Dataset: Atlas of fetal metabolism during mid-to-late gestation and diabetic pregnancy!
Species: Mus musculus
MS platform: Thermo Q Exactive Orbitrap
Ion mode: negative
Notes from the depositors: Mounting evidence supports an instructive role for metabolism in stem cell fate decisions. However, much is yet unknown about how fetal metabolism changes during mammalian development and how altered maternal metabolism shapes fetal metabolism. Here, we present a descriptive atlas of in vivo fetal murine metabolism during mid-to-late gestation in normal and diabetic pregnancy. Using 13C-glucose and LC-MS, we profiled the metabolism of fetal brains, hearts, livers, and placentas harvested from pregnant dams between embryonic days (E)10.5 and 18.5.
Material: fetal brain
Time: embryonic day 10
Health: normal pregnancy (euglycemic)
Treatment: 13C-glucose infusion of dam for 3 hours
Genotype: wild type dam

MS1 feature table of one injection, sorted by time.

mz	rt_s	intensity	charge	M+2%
264.9732	659	7.4e4	2	-
139.0128	659	6.9e4	-	-
300.4558	659	4.8e4	-	-
345.0064	659	4.6e4	-	-
209.0074	659	3.7e4	-	-
191.0531	659	3.5e4	-	-
579.9500	659	3.1e4	-	-
521.9526	659	2.6e4	-	-
493.4496	659	2.3e4	-	-
249.1429	659	2.2e4	-	-
272.9707	659	2.0e4	-	-
623.8983	659	1.9e4	-	-
128.0697	659	1.9e4	-	-
182.9956	659	1.8e4	-	-
244.0444	659	1.7e4	-	-
504.4384	659	1.3e4	-	-
292.9214	659	1.2e4	-	-
183.0023	662	6.9e4	-	-
402.0080	662	5.7e4	-	-
205.0330	662	5.4e4	-	-
525.9221	662	3.8e4	1	-
486.9898	662	1.4e4	-	-
304.0587	665	1.6e5	1	-
402.0528	665	9.9e4	-	-
286.0659	665	8.2e4	-	-
189.1226	665	7.0e4	-	-
326.0579	665	6.3e4	-	-
252.4666	665	3.4e4	-	-
130.0308	665	2.2e4	-	-
424.0347	665	2.1e4	-	-
211.1043	665	1.5e4	-	-
269.2467	665	1.4e4	-	-
248.0214	669	3.9e4	-	-
370.0176	669	3.7e4	-	-
636.0317	669	1.5e4	-	-
126.0540	669	1.0e4	-	-
96.9709	669	1.0e4	-	-
131.0805	672	3.0e5	1	-
422.0844	672	9.7e4	1	-
251.0394	672	6.9e4	-	-
191.0002	672	4.3e4	-	-
190.9825	672	3.2e4	-	-
189.0713	672	3.0e4	-	-
171.0728	672	2.9e4	-	-
273.0214	672	2.6e4	-	-
154.9963	672	2.4e4	-	-
314.9034	672	2.2e4	-	-
251.0267	672	1.9e4	-	-
198.0134	672	1.6e4	-	-
99.0068	672	1.6e4	-	-
205.0489	672	1.5e4	-	-
271.0204	672	1.5e4	-	-
370.9974	672	1.4e4	-	-
204.0312	672	1.3e4	-	-
428.0127	672	1.2e4	-	-
72.9912	672	1.2e4	-	-
276.8930	672	1.2e4	-	-
267.0044	672	1.1e4	-	-
176.0420	672	1.0e4	-	-
161.0070	676	1.8e5	-	-
464.0943	676	6.6e4	1	-
467.1042	676	3.3e4	-	-
386.0306	676	1.6e4	-	-
285.1525	676	1.6e4	-	-
220.8976	676	1.5e4	-	-
295.0351	676	1.3e4	-	-
336.8850	676	1.3e4	-	-
305.0453	679	2.3e4	-	-
185.0433	679	1.5e4	-	-
126.0288	679	1.5e4	-	-
210.0026	679	1.4e4	-	-
313.0136	679	1.1e4	-	-
242.8708	683	8.8e4	-	-
162.8913	683	6.5e4	-	-
160.8905	683	4.7e4	-	-
159.8918	683	3.9e4	-	-
197.0072	683	2.7e4	-	-
164.8933	683	2.7e4	-	-
158.8909	683	2.6e4	-	-
238.9083	683	2.5e4	-	-
163.9970	683	2.3e4	-	-
260.8903	683	2.2e4	-	-
174.9157	683	1.8e4	-	-
167.9421	683	1.5e4	-	-
328.0559	683	1.4e4	-	-
240.8688	686	2.1e5	-	-
238.8681	686	1.6e5	-	-
237.8692	686	1.5e5	-	-
234.8701	686	1.4e5	-	-
158.9419	686	9.3e4	-	-
239.8693	686	9.0e4	-	-
236.8683	686	8.9e4	-	-
182.9337	686	6.6e4	-	-
224.9137	686	5.1e4	-	-
156.8928	686	3.8e4	-	-
318.8458	686	2.5e4	-	-
161.8919	686	2.4e4	-	-
302.0495	686	2.3e4	-	-
316.8453	686	1.7e4	-	-
315.8460	686	1.4e4	-	-
